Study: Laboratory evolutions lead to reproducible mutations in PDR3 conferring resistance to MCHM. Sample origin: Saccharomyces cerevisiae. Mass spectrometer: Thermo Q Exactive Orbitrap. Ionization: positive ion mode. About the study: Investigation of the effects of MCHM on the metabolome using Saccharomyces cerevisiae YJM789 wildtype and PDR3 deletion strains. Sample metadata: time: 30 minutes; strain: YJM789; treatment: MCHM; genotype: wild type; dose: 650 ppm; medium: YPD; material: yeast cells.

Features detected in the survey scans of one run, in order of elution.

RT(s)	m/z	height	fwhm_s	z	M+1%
154	123.088	1.0e6	4	-	-
154	390.198	8.4e5	4	-	-
154	176.105	5.3e5	5	-	-
154	295.160	4.2e5	8	-	-
154	403.230	3.4e5	8	-	-
155	181.095	2.3e6	4	-	-
155	195.603	2.2e6	4	2	19
155	249.145	1.7e6	5	2	22
155	236.648	1.1e6	6	-	-
155	472.288	6.4e5	6	-	-
155	497.283	5.3e5	4	-	-
155	275.071	4.9e5	3	-	-
155	724.410	3.9e5	6	-	-
155	136.076	3.7e5	11	-	-
155	157.097	2.7e5	6	-	-
155	357.213	2.3e5	4	-	-
155	256.176	2.0e5	3	-	-
155	238.609	3.1e6	4	-	-
155	155.592	1.4e6	6	2	15
155	472.707	8.4e5	5	2	50
155	476.210	5.3e5	4	-	-
155	233.125	3.8e5	3	-	-
155	626.778	3.8e5	10	-	-
155	375.235	3.6e5	10	-	-
155	191.114	2.6e5	4	-	-
155	164.092	1.6e5	3	-	-
156	224.606	3.1e6	3	2	16
156	243.158	1.4e6	8	2	25
156	188.121	6.5e5	10	-	-
156	724.380	6.5e5	4	2	69
156	374.240	6.2e5	11	-	-
156	448.204	5.9e5	3	-	-
156	61.041	5.8e5	5	-	-
156	397.219	5.0e5	6	-	-
156	447.068	4.9e5	8	-	-
156	573.818	4.8e5	4	2	68
156	313.187	4.3e5	5	-	-
156	172.618	4.0e5	3	-	-
156	521.278	3.8e5	4	-	-
156	485.308	3.8e5	9	-	-
156	224.038	2.1e5	4	-	-
157	188.116	2.5e6	13	2	21
157	202.598	2.0e6	4	-	-
157	303.203	1.9e6	6	-	-
157	231.601	1.9e6	4	-	-
157	160.084	1.7e6	7	-	-
157	343.185	1.5e6	3	2	29
157	411.235	1.3e6	5	2	39
157	253.117	1.0e6	3	-	-
157	272.640	9.4e5	4	-	-
157	526.225	8.6e5	2	-	-
157	375.224	7.2e5	10	-	-
157	114.055	6.6e5	27	-	-
157	249.619	6.2e5	10	-	-
157	235.142	5.5e5	6	-	-
157	404.189	4.4e5	4	-	-
157	600.268	4.2e5	3	-	-
157	324.059	3.1e5	7	-	-
157	471.293	3.1e5	13	-	-
158	347.229	1.6e6	7	1	15
158	301.667	1.3e6	5	2	26
158	242.562	1.1e6	4	-	-
158	416.196	8.1e5	4	-	-
158	223.634	7.3e5	13	-	-
158	199.624	5.0e5	9	-	-
158	280.656	4.7e5	5	-	-
158	250.166	3.8e5	13	-	-
158	246.616	2.5e5	3	-	-
158	124.040	2.0e5	11	-	-
159	717.889	3.1e6	3	2	64
159	285.120	2.0e6	5	-	-
159	292.625	1.9e6	3	-	-
159	438.738	1.6e6	3	2	56
159	337.198	1.2e6	3	-	-
159	221.109	9.4e5	4	-	-
159	278.676	8.7e5	3	-	-
159	266.148	7.7e5	6	-	-
159	478.929	6.0e5	3	-	-
159	361.701	5.5e5	4	-	-
159	335.643	4.4e5	5	-	-
159	180.598	3.6e5	4	-	-
159	138.600	3.3e5	8	-	-
159	379.694	2.1e6	4	2	35
159	319.162	1.8e6	5	-	-
159	271.104	1.6e6	3	-	-
159	192.598	1.4e6	5	-	-
159	655.378	1.1e6	3	-	-
159	252.637	1.1e6	5	-	-
159	337.172	7.9e5	5	-	-
159	169.090	7.9e5	4	-	-
159	244.130	7.7e5	4	-	-
159	306.677	7.3e5	2	-	-
159	209.619	7.2e5	7	-	-
159	177.102	6.0e5	3	-	-
159	210.608	5.1e5	3	-	-
159	259.645	4.7e5	5	-	-
159	335.188	4.6e5	6	-	-
159	194.619	4.1e5	10	-	-
159	207.111	3.6e5	8	-	-
159	266.640	2.6e5	3	-	-
